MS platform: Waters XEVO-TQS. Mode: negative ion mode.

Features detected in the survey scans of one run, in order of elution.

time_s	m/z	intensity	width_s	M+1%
602	116.640	1.8e6	53	-
602	324.897	1.8e6	32	-
602	632.284	1.7e6	18	-
602	268.882	1.3e6	32	-
602	695.332	1.3e6	29	-
602	420.983	1.1e6	34	-
602	421.368	9.5e5	26	-
605	452.350	2.9e6	26	-
605	269.202	1.6e6	34	-
605	241.034	1.4e6	26	-
605	310.621	1.3e6	32	-
605	268.754	1.2e6	37	-
605	451.902	1.0e6	18	-
605	240.970	1.0e6	18	-
607	498.695	2.2e6	16	-
607	338.661	2.0e6	21	-
607	267.218	1.2e6	42	-
607	399.155	1.2e6	24	-
607	60.107	1.0e6	32	-
610	179.767	4.9e6	16	-
610	311.518	1.2e6	26	-
612	632.988	1.9e6	29	-
612	179.703	1.9e6	26	-
612	293.337	1.8e6	21	-
612	498.887	1.8e6	47	-
612	226.886	1.5e6	26	-
612	338.917	1.5e6	16	-
612	452.990	1.3e6	13	-
615	479.427	4.5e6	42	-
615	252.877	1.7e6	16	-
615	498.567	1.6e6	37	-
615	253.390	1.1e6	21	-
618	284.374	2.8e6	45	-
618	420.727	2.2e6	55	-
618	117.281	1.4e6	42	-
618	265.425	1.4e6	16	-
618	576.468	1.3e6	32	-
618	252.749	1.2e6	24	-
618	424.888	1.1e6	18	-
620	339.365	1.8e6	29	-
